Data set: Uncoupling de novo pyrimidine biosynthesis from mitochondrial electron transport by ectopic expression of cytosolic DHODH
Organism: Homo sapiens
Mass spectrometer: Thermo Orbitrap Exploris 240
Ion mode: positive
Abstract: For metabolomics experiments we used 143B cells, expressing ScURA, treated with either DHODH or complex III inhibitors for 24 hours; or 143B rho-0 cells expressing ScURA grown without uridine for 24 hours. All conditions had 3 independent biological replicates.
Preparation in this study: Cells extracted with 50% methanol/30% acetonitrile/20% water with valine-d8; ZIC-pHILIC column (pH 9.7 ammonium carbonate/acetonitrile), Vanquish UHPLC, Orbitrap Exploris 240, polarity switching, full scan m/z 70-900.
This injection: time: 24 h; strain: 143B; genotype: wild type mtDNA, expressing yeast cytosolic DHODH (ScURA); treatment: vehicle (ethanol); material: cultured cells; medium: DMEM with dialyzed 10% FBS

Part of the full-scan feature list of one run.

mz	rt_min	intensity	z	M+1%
237.016	9.11	3.1e5	-	-
225.016	9.11	1.3e5	-	-
306.095	9.11	1.3e5	-	-
262.907	9.11	9.9e4	-	-
330.073	9.11	7.9e4	-	-
402.978	9.11	6.9e4	-	-
664.674	9.11	6.0e4	-	-
715.145	9.11	6.0e4	-	-
209.059	9.13	6.5e4	-	-
68.661	9.14	6.2e4	-	-
618.199	9.16	1.0e6	-	-
589.044	9.16	4.9e5	1	19
617.698	9.16	4.8e5	-	-
250.038	9.16	4.6e5	-	-
665.039	9.16	2.5e5	-	-
711.936	9.16	2.3e5	-	-
502.987	9.16	1.0e5	-	-
611.026	9.16	8.7e4	-	-
580.974	9.16	8.2e4	-	-
706.226	9.18	9.3e5	-	-
705.940	9.18	7.1e5	1	12
823.429	9.18	2.8e5	3	97
618.575	9.18	2.1e5	-	-
567.062	9.18	2.0e5	-	-
240.143	9.18	1.4e5	-	-
706.799	9.18	1.4e5	-	-
711.865	9.18	1.3e5	-	-
437.134	9.18	7.1e4	-	-
712.437	9.18	6.9e4	-	-
618.450	9.19	3.6e5	-	-
766.700	9.19	2.8e5	-	-
508.023	9.19	1.4e5	-	-
549.399	9.19	1.0e5	-	-
64.899	9.19	1.0e5	-	-
313.176	9.19	9.0e4	-	-
703.957	9.19	7.5e4	-	-
258.110	9.19	7.3e4	-	-
617.823	9.21	1.0e6	2	81
422.036	9.21	8.8e5	1	12
706.513	9.21	4.5e5	-	-
605.980	9.21	3.1e5	1	12
830.758	9.21	2.3e5	-	-
842.119	9.21	1.7e5	-	-
212.088	9.21	1.4e5	-	-
662.898	9.21	8.7e4	-	-
767.162	9.21	8.0e4	-	-
823.261	9.21	7.2e4	-	-
298.115	9.21	6.7e4	-	-
824.264	9.21	6.2e4	-	-
706.083	9.22	1.0e6	-	-
706.370	9.22	8.8e5	-	-
766.855	9.22	2.4e5	-	-
857.270	9.22	9.3e4	-	-
241.180	9.22	7.4e4	-	-
97.028	9.22	7.1e4	-	-
752.071	9.22	6.5e4	-	-
136.062	9.24	6.9e5	-	-
131.118	9.24	6.7e5	1	7
247.094	9.24	2.0e5	-	-
580.950	9.24	1.5e5	1	47
525.030	9.24	1.4e5	-	-
827.755	9.24	1.4e5	-	-
777.341	9.24	1.3e5	-	-
605.947	9.24	1.1e5	-	-
400.244	9.24	1.0e5	-	-
291.130	9.25	3.2e5	-	-
627.949	9.25	2.9e5	-	-
823.930	9.25	1.9e5	-	-
741.904	9.25	1.2e5	-	-
659.671	9.25	1.0e5	-	-
779.246	9.25	9.7e4	-	-
127.001	9.25	8.7e4	-	-
570.999	9.27	5.7e5	1	23
693.012	9.27	5.3e5	1	16
830.591	9.27	3.9e5	-	-
705.797	9.27	3.1e5	-	-
563.923	9.27	3.1e5	-	-
823.596	9.27	2.6e5	-	-
725.926	9.27	2.6e5	1	27
711.793	9.27	1.9e5	-	-
88.039	9.27	1.9e5	-	-
712.366	9.27	1.4e5	-	-
643.927	9.27	1.3e5	-	-
830.257	9.27	9.8e4	-	-
714.995	9.27	8.1e4	-	-
647.936	9.27	7.0e4	-	-
529.973	9.28	1.0e6	1	23
709.792	9.28	8.7e5	-	-
710.222	9.28	7.7e5	-	-
706.656	9.28	2.6e5	-	-
830.425	9.28	2.5e5	-	-
683.967	9.28	2.3e5	-	-
564.920	9.28	1.9e5	-	-
97.991	9.28	1.6e5	-	-
348.070	9.28	1.6e5	-	-
767.086	9.28	1.4e5	-	-
553.061	9.28	1.1e5	-	-
546.999	9.28	9.6e4	-	-
719.091	9.28	9.3e4	-	-
507.971	9.28	7.6e4	-	-
283.190	9.28	6.8e4	-	-
306.181	9.30	2.3e5	1	21
621.695	9.30	2.2e5	-	-
212.088	9.30	1.9e5	-	-
710.651	9.30	1.6e5	-	-
565.918	9.30	1.4e5	-	-
586.977	9.30	1.2e5	-	-
297.242	9.30	1.2e5	-	-
196.080	9.30	1.1e5	-	-
243.140	9.30	8.3e4	-	-
628.952	9.30	8.0e4	-	-
279.093	9.30	6.3e4	-	-
621.570	9.31	3.2e5	-	-
484.277	9.31	2.3e5	-	-
207.998	9.31	1.7e5	-	-
621.820	9.31	1.3e5	-	-
777.110	9.31	1.2e5	-	-
567.970	9.31	9.5e4	-	-
314.269	9.31	8.8e4	-	-
661.900	9.31	7.5e4	-	-
545.950	9.31	7.2e4	-	-
710.508	9.33	3.3e5	-	-
195.088	9.33	1.7e5	-	-
830.341	9.33	1.6e5	3	134
426.992	9.33	1.1e5	-	-
710.794	9.33	9.4e4	-	-
621.068	9.35	1.6e5	-	-
551.967	9.35	1.4e5	-	-
228.196	9.35	1.2e5	-	-
857.270	9.35	1.1e5	-	-
105.074	9.35	1.0e5	-	-
545.960	9.35	9.3e4	-	-
319.114	9.35	7.1e4	-	-
621.319	9.36	4.8e5	-	-
828.090	9.36	4.6e5	3	81
827.923	9.36	3.2e5	2	115
649.945	9.36	8.8e4	-	-
269.211	9.38	2.0e5	-	-
364.065	9.38	1.2e5	-	-
828.925	9.38	7.8e4	-	-
146.980	9.38	6.4e4	-	-
744.083	9.39	3.5e5	1	31
333.058	9.39	1.1e5	-	-
446.046	9.39	6.7e4	-	-
768.033	9.41	2.7e5	1	20
212.102	9.41	1.0e5	-	-
709.935	9.42	1.0e6	-	-
828.591	9.42	2.5e5	-	-
790.016	9.42	1.7e5	-	-
205.155	9.42	9.5e4	-	-
73.028	9.42	6.1e4	-	-
261.037	9.44	9.1e5	1	6
306.095	9.44	4.8e5	-	-
621.194	9.44	3.4e5	-	-
206.152	9.44	1.7e5	-	-
266.109	9.44	7.3e4	-	-
710.078	9.45	1.0e6	-	-
243.026	9.45	9.4e5	1	8
521.067	9.45	8.2e5	1	16
278.064	9.45	6.6e5	-	-
543.049	9.45	5.2e5	1	16
127.039	9.45	5.1e5	-	-
207.005	9.45	4.6e5	-	-
98.984	9.45	2.5e5	-	-
442.147	9.45	1.9e5	-	-
375.115	9.45	1.8e5	-	-
122.071	9.45	1.8e5	-	-
828.758	9.45	1.7e5	-	-
458.983	9.45	1.6e5	-	-
565.031	9.45	1.5e5	-	-
364.100	9.45	1.3e5	-	-
298.993	9.45	1.3e5	-	-
494.107	9.45	9.6e4	-	-
144.048	9.45	8.2e4	-	-
710.365	9.47	5.6e5	-	-
224.164	9.47	4.7e5	-	-
709.649	9.47	3.3e5	-	-
437.001	9.47	2.1e5	-	-
299.085	9.47	7.6e4	-	-
418.990	9.47	6.6e4	-	-
305.001	9.49	2.4e5	-	-
828.257	9.50	4.7e5	-	-
262.907	9.50	4.6e5	-	-
402.978	9.50	4.2e5	-	-
277.199	9.50	3.2e5	-	-
424.960	9.50	1.3e5	-	-
522.937	9.50	6.7e4	-	-
350.156	9.52	7.9e5	1	16
327.080	9.52	3.2e5	1	15
408.161	9.52	9.2e4	-	-
777.033	9.52	8.6e4	-	-
767.009	9.52	7.5e4	-	-
62.060	9.52	6.1e4	-	-
621.444	9.53	4.0e5	-	-
680.926	9.53	8.2e4	-	-
238.038	9.53	6.0e4	-	-
284.053	9.55	2.5e5	-	-
263.087	9.55	9.9e4	-	-
404.026	9.56	5.0e5	1	11
298.097	9.56	1.6e5	-	-
365.106	9.56	9.4e4	-	-
382.030	9.58	1.5e5	-	-
404.013	9.58	1.2e5	-	-
318.912	9.58	7.9e4	-	-
275.935	9.58	7.2e4	-	-
237.955	9.58	6.5e4	-	-
240.144	9.60	1.4e5	-	-
340.894	9.60	6.0e4	-	-
426.008	9.61	1.5e5	-	-
236.957	9.61	9.7e4	-	-
340.081	9.63	9.9e4	-	-
330.073	9.63	9.9e4	-	-
635.142	9.63	9.2e4	-	-
380.858	9.63	7.5e4	-	-
293.907	9.64	6.0e4	-	-
142.948	9.66	4.9e5	-	-
669.079	9.66	4.1e5	1	26
234.077	9.66	3.1e5	-	-
100.112	9.66	1.8e5	-	-
240.925	9.66	1.8e5	-	-
100.039	9.66	1.7e5	-	-
307.083	9.66	1.2e5	-	-
95.060	9.66	7.6e4	-	-
193.144	9.66	6.2e4	-	-
613.160	9.67	4.7e5	1	24
338.886	9.67	6.7e4	-	-
681.070	9.67	6.0e4	-	-
746.099	9.69	2.3e5	1	24
220.935	9.69	1.7e5	-	-
744.498	9.69	1.1e5	-	-
164.930	9.69	1.1e5	-	-
218.984	9.69	9.8e4	-	-
714.309	9.69	9.7e4	-	-
691.061	9.69	8.5e4	-	-
467.997	9.70	1.7e5	-	-
711.058	9.70	8.1e4	-	-
212.089	9.72	8.2e4	-	-
857.070	9.72	8.1e4	-	-
299.085	9.74	6.0e4	-	-
277.103	9.75	4.3e5	1	13
259.093	9.75	1.2e5	-	-
590.090	9.78	1.3e5	-	-
659.517	9.78	8.5e4	-	-
466.890	9.80	1.7e5	-	-
368.913	9.80	1.6e5	-	-
744.771	9.80	1.5e5	-	-
444.908	9.80	9.1e4	-	-
388.954	9.80	8.9e4	-	-
468.885	9.80	6.4e4	-	-
370.908	9.80	6.3e4	-	-
215.016	9.81	5.8e5	1	8
387.958	9.81	4.1e5	-	-
236.998	9.81	3.9e5	-	-
290.978	9.81	2.9e5	-	-
389.953	9.81	1.8e5	-	-
311.963	9.81	1.6e5	-	-
346.931	9.81	1.6e5	-	-
440.981	9.81	1.3e5	-	-
462.963	9.81	1.1e5	-	-
256.030	9.81	9.7e4	-	-
285.069	9.81	9.5e4	-	-
265.981	9.81	7.6e4	-	-
424.918	9.81	7.2e4	-	-
263.087	9.83	4.5e5	1	10
331.007	9.83	3.4e5	1	12
715.144	9.83	2.1e5	-	-
660.057	9.83	9.1e4	-	-
307.991	9.83	8.0e4	-	-
293.974	9.83	7.7e4	-	-
313.958	9.83	7.5e4	-	-
712.079	9.83	6.8e4	-	-
779.610	9.85	6.9e5	-	-
715.061	9.85	3.5e5	-	-
245.077	9.85	1.8e5	-	-
857.170	9.85	1.3e5	-	-
307.007	9.85	7.9e4	-	-
134.118	9.86	4.1e5	-	-
857.370	9.86	2.2e5	-	-
271.054	9.86	2.0e5	-	-
818.847	9.86	8.3e4	-	-
249.072	9.88	9.2e5	1	9
744.863	9.88	1.6e5	-	-
660.134	9.88	1.0e5	-	-
819.148	9.88	9.3e4	-	-
745.045	9.88	8.8e4	-	-
779.793	9.89	4.2e5	-	-
212.089	9.89	9.8e4	-	-
745.136	9.89	7.9e4	-	-
732.923	9.89	7.5e4	-	-
733.041	9.89	7.0e4	-	-
819.248	9.89	6.4e4	-	-
714.977	9.91	5.4e5	-	-
819.048	9.91	8.8e4	-	-
604.922	9.91	8.1e4	-	-
779.246	9.92	2.1e5	-	-
547.972	9.92	1.3e5	-	-
364.203	9.92	1.0e5	-	-
682.923	9.92	9.8e4	-	-
557.922	9.92	9.4e4	-	-
779.884	9.94	2.8e5	-	-
203.150	9.94	2.3e5	-	-
506.946	9.94	2.0e5	-	-
660.940	9.94	1.8e5	-	-
659.825	9.94	1.7e5	-	-
563.949	9.94	1.4e5	-	-
857.671	9.94	1.3e5	-	-
97.028	9.94	1.3e5	-	-
212.102	9.94	1.0e5	-	-
306.076	9.94	9.7e4	-	-
522.933	9.94	7.7e4	-	-
818.948	9.94	7.1e4	-	-
626.906	9.94	6.0e4	-	-
714.560	9.96	9.5e5	3	77
779.519	9.96	7.8e5	-	-
779.428	9.96	5.8e5	-	-
528.940	9.96	3.6e5	-	-
744.680	9.96	1.7e5	-	-
659.902	9.96	1.7e5	-	-
744.589	9.96	1.7e5	-	-
530.034	9.96	1.6e5	-	-
523.972	9.96	1.5e5	-	-
474.992	9.96	1.3e5	-	-
524.956	9.96	1.2e5	-	-
782.984	9.96	1.0e5	-	-
213.095	9.96	9.7e4	-	-
558.920	9.96	6.9e4	-	-
742.990	9.96	6.8e4	-	-
715.312	9.96	6.6e4	-	-
233.655	9.96	6.2e4	-	-
277.032	9.97	4.4e5	-	-
322.090	9.97	1.7e5	-	-
294.058	9.97	1.2e5	-	-
688.055	9.97	8.0e4	-	-
778.028	9.97	6.6e4	-	-
299.014	9.99	7.4e5	1	7
779.702	9.99	5.2e5	-	-
779.975	9.99	2.4e5	-	-
659.671	9.99	2.2e5	-	-
780.066	9.99	1.3e5	-	-
474.978	9.99	6.3e4	-	-
714.476	10.00	5.8e5	3	162
857.571	10.00	1.8e5	-	-
744.954	10.00	1.2e5	-	-
857.771	10.00	1.1e5	-	-
262.888	10.00	1.1e5	-	-
434.985	10.00	6.1e4	-	-
779.337	10.02	3.1e5	-	-
418.963	10.02	1.4e5	-	-
212.089	10.02	9.9e4	-	-
444.032	10.03	1.0e6	1	12
212.099	10.03	2.3e5	-	-
659.748	10.03	2.2e5	-	-
142.939	10.03	2.0e5	-	-
857.070	10.03	7.3e4	-	-
318.903	10.03	6.2e4	-	-
466.014	10.05	2.3e5	-	-
857.270	10.06	2.1e5	-	-
240.144	10.06	1.2e5	-	-
310.009	10.06	1.1e5	-	-
819.249	10.06	7.1e4	-	-
714.393	10.08	3.4e5	-	-
314.964	10.08	7.1e4	-	-
659.980	10.10	1.3e5	-	-
292.982	10.10	6.2e4	-	-
362.985	10.11	2.6e5	-	-
243.026	10.11	1.8e5	-	-
842.036	10.11	7.8e4	-	-
715.228	10.13	1.2e5	-	-
384.967	10.14	1.1e5	-	-
857.471	10.16	2.1e5	-	-
225.016	10.16	1.0e5	-	-
659.594	10.16	1.0e5	-	-
612.767	10.16	6.1e4	-	-
606.085	10.17	4.0e5	1	21
527.956	10.17	2.2e5	-	-
505.961	10.17	2.1e5	-	-
628.067	10.17	1.0e5	-	-
780.157	10.17	7.5e4	-	-
841.701	10.17	7.0e4	-	-
112.051	10.17	6.7e4	-	-
505.974	10.19	7.6e5	1	9
659.956	10.19	1.0e5	-	-
681.939	10.19	7.7e4	-	-
709.888	10.19	6.5e4	-	-
603.938	10.19	6.2e4	-	-
341.003	10.22	3.0e5	-	-
744.406	10.22	8.2e4	-	-
527.943	10.22	6.2e4	-	-
185.128	10.24	3.6e5	2	21
240.144	10.24	1.3e5	-	-
369.250	10.25	8.1e5	1	21
212.099	10.27	1.8e5	-	-
618.324	10.27	6.3e4	-	-
164.128	10.28	1.7e5	-	-
357.250	10.32	8.4e4	-	-
189.160	10.33	5.3e5	1	11
218.984	10.35	8.4e4	-	-
739.699	10.36	6.2e4	-	-
715.312	10.38	6.5e4	-	-
424.102	10.39	2.1e5	1	18
